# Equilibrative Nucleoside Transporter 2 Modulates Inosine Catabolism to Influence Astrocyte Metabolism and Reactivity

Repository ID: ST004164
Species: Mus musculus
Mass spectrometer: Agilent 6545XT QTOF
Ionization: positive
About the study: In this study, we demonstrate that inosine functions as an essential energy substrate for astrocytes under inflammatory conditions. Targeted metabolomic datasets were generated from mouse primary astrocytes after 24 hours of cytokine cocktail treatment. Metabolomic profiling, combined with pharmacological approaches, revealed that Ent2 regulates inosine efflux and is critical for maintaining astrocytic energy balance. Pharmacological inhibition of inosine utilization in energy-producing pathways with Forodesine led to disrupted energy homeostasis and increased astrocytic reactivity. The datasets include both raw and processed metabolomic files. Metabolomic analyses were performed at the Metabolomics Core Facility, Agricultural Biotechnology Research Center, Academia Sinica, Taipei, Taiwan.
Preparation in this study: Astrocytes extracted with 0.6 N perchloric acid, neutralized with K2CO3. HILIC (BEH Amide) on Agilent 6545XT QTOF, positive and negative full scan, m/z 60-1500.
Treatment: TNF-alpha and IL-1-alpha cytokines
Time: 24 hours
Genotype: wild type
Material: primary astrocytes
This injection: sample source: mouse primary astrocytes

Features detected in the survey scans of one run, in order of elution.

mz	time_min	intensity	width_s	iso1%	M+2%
139.075	5.18	4.5e2	21	-	-
162.899	5.18	3.9e2	5	-	-
298.813	5.19	6.1e2	4	-	-
153.091	5.20	3.2e2	10	-	-
86.060	5.21	6.6e2	30	-	-
225.131	5.21	5.0e2	90	-	-
213.207	5.21	3.3e2	14	-	-
112.051	5.22	9.8e2	4	-	-
400.953	5.22	4.2e2	2	-	-
97.028	5.22	1.2e3	3	-	-
375.097	5.22	1.0e3	11	-	-
549.051	5.22	5.1e2	2	-	-
325.043	5.22	4.5e2	2	-	-
565.023	5.23	6.1e2	2	-	-
446.134	5.23	4.8e2	10	-	-
700.147	5.24	1.4e3	2	-	-
490.224	5.24	7.5e2	2	-	-
184.073	5.24	6.7e2	4	-	-
115.076	5.24	4.8e2	43	-	-
378.069	5.24	3.6e2	2	-	-
156.077	5.24	2.8e2	2	-	-
234.024	5.25	1.1e3	3	-	-
194.032	5.25	1.0e3	3	-	-
672.067	5.25	1.0e3	2	-	-
98.000	5.25	7.2e2	3	-	-
656.094	5.25	5.7e2	2	-	-
269.943	5.25	5.0e2	3	-	-
154.059	5.25	3.2e2	2	-	-
111.080	5.26	4.7e2	6	-	-
304.161	5.26	3.8e2	2	-	-
483.015	5.26	2.8e2	2	-	-
548.107	5.27	1.2e3	3	-	-
429.238	5.27	4.8e2	11	-	-
465.228	5.27	3.6e2	2	-	-
212.851	5.27	5.3e2	3	-	-
169.085	5.27	4.3e2	14	-	-
196.877	5.28	4.9e2	5	-	-
78.984	5.28	4.9e2	23	-	-
142.142	5.29	6.1e2	8	-	-
103.955	5.29	4.4e2	3	-	-
108.080	5.29	3.6e2	4	-	-
137.096	5.29	3.1e2	4	-	-
210.196	5.29	2.8e2	4	-	-
156.149	5.30	4.8e2	29	-	-
75.091	5.31	3.3e2	3	-	-
345.129	5.31	3.1e2	10	-	-
90.110	5.31	2.9e2	6	-	-
109.064	5.32	3.5e2	5	-	-
447.066	5.32	1.1e3	3	-	-
298.096	5.32	1.1e3	5	-	-
346.040	5.32	5.7e2	3	-	-
101.060	5.32	4.0e2	12	-	-
77.038	5.32	3.9e2	8	-	-
102.055	5.32	3.5e2	6	-	-
112.051	5.33	1.4e3	3	-	-
408.991	5.33	1.1e3	4	-	-
362.014	5.33	5.8e2	3	-	-
484.902	5.33	3.2e2	2	-	-
349.053	5.34	1.4e3	4	-	-
446.946	5.34	5.7e2	3	-	-
405.008	5.34	4.7e2	4	-	-
462.921	5.34	3.0e2	2	-	-
424.964	5.35	1.1e3	4	-	-
97.028	5.35	1.1e3	5	-	-
130.141	5.35	1.1e3	7	-	-
122.081	5.35	4.8e2	21	-	-
430.972	5.35	4.1e2	3	-	-
393.017	5.35	3.7e2	2	-	-
79.054	5.35	3.7e2	27	-	-
204.225	5.35	3.7e2	5	-	-
129.101	5.35	3.3e2	5	-	-
178.873	5.36	4.3e2	5	-	-
130.159	5.36	3.7e2	6	-	-
144.927	5.37	6.2e2	2	-	-
152.070	5.37	3.0e2	7	-	-
99.099	5.37	4.3e2	7	-	-
203.149	5.38	1.0e3	3	-	-
138.066	5.38	6.2e2	11	-	-
201.102	5.38	5.5e2	45	-	-
116.071	5.38	3.0e2	2	-	-
212.851	5.39	8.3e2	2	-	-
116.106	5.39	8.0e2	35	-	-
59.060	5.39	5.0e2	29	-	-
103.086	5.39	4.1e2	5	-	-
103.955	5.40	5.1e2	6	-	-
294.853	5.41	8.3e2	2	-	-
310.828	5.41	5.1e2	2	-	-
250.987	5.41	4.0e2	7	-	-
109.101	5.41	3.7e2	31	-	-
200.094	5.42	4.9e2	16	-	-
158.921	5.43	7.7e2	8	-	-
416.859	5.43	4.8e2	5	-	-
356.074	5.43	4.7e2	2	-	-
454.814	5.43	3.9e2	5	-	-
256.898	5.43	3.2e2	4	-	-
280.963	5.45	5.2e2	6	-	-
302.923	5.45	3.3e2	3	-	-
450.017	5.46	9.3e2	4	-	-
348.069	5.46	6.9e2	3	-	-
512.038	5.46	4.1e2	2	-	-
